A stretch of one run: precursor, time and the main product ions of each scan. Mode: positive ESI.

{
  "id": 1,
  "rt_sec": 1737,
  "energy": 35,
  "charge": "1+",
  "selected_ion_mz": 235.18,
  "mz": [86.10],
  "intensity": [100]
}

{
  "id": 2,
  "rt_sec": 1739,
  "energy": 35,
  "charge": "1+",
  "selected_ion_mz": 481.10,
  "mz": [319.05],
  "intensity": [100]
}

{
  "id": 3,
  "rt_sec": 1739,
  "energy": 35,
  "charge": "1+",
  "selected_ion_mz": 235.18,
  "mz": [86.11],
  "intensity": [100]
}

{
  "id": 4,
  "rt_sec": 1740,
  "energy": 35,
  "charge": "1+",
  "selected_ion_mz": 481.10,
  "mz": [319.06],
  "intensity": [100]
}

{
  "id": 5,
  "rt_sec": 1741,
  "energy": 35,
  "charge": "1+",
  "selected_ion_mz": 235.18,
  "mz": [86.12],
  "intensity": [100]
}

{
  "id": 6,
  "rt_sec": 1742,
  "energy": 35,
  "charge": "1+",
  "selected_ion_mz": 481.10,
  "mz": [319.08],
  "intensity": [100]
}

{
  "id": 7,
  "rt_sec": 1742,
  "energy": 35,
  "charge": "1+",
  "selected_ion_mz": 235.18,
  "mz": [86.08],
  "intensity": [100]
}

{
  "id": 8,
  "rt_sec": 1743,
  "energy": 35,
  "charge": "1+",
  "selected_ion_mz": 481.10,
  "mz": [319.07],
  "intensity": [100]
}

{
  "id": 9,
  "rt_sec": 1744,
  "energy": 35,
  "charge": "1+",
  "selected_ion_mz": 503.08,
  "mz": [185.12, 341.13, 485.24],
  "intensity": [22, 100, 4]
}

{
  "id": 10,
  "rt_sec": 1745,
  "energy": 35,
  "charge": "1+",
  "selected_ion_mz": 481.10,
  "mz": [319.05],
  "intensity": [100]
}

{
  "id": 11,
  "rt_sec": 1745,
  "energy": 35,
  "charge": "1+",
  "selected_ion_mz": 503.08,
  "mz": [185.13, 341.11, 413.13, 485.13],
  "intensity": [21, 100, 3, 3]
}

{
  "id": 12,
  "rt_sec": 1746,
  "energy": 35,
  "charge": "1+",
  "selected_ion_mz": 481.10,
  "mz": [319.06],
  "intensity": [100]
}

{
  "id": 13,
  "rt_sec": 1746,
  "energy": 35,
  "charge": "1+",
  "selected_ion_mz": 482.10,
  "mz": [319.07, 320.10, 344.05, 464.09],
  "intensity": [44, 100, 2, 4]
}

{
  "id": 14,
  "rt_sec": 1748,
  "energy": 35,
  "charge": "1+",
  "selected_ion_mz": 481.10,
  "mz": [319.10],
  "intensity": [100]
}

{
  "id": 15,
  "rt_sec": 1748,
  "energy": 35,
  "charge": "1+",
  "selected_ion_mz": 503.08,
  "mz": [185.06, 341.03, 413.10, 485.21],
  "intensity": [19, 100, 2, 3]
}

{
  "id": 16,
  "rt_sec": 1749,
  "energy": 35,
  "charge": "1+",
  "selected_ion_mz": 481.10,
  "mz": [319.06],
  "intensity": [100]
}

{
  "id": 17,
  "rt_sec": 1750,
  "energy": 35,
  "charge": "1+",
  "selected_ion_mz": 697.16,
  "mz": [287.09, 329.09, 431.08, 449.10, 534.99, 679.07],
  "intensity": [100, 4, 3, 34, 11, 2]
}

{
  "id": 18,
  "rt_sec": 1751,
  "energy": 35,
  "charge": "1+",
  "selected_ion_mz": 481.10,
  "mz": [319.08],
  "intensity": [100]
}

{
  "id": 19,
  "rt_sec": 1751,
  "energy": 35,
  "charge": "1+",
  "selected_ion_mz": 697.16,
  "mz": [287.07, 329.09, 431.16, 449.12, 534.96],
  "intensity": [100, 3, 3, 35, 12]
}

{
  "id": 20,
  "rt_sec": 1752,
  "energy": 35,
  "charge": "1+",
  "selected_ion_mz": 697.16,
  "mz": [287.11, 329.10, 431.15, 449.09, 534.96, 679.01],
  "intensity": [100, 5, 3, 35, 11, 2]
}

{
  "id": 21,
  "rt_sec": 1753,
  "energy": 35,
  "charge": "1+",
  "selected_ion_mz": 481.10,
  "mz": [319.07],
  "intensity": [100]
}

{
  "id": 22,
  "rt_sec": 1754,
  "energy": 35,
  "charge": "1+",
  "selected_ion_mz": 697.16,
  "mz": [287.10, 329.09, 431.21, 449.10, 534.98],
  "intensity": [100, 4, 3, 35, 11]
}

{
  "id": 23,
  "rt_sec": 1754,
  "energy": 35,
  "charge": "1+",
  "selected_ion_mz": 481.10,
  "mz": [319.07, 437.21],
  "intensity": [100, 3]
}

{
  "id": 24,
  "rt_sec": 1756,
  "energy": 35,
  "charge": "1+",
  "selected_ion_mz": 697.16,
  "mz": [287.11, 329.09, 431.14, 449.09, 535.03, 679.00],
  "intensity": [100, 4, 3, 33, 11, 2]
}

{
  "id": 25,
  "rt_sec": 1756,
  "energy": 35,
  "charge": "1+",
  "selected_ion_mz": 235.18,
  "mz": [86.08],
  "intensity": [100]
}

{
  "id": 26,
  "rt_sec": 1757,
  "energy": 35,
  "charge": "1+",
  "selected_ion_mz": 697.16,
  "mz": [287.09, 329.10, 431.16, 449.18, 534.98, 679.01],
  "intensity": [100, 4, 3, 34, 10, 2]
}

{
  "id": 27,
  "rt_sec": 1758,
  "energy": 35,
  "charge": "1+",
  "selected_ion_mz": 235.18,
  "mz": [86.06],
  "intensity": [100]
}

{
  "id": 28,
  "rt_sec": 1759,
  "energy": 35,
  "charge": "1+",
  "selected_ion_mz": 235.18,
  "mz": [86.10],
  "intensity": [100]
}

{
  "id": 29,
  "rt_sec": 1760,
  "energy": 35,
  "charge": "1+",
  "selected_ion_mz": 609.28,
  "mz": [174.20, 195.15, 224.22, 236.26, 336.21, 348.21, 365.24, 368.18, 397.25, 434.29, 436.22, 448.20, 577.28, 591.33, 592.40],
  "intensity": [3, 15, 2, 8, 2, 2, 14, 11, 97, 3, 12, 100, 26, 2, 3]
}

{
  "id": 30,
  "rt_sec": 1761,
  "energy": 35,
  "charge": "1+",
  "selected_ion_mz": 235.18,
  "mz": [86.10],
  "intensity": [100]
}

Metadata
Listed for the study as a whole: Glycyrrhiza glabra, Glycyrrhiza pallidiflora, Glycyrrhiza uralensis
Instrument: LTQ-FT (Thermo Fisher Scientific)
This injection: tissue: leaf; isolate: KDRI2022_SE34_GU0001; organism: Glycyrrhiza uralensis
Title: Comparison of leaf metabolits among Glycyrrhiza species
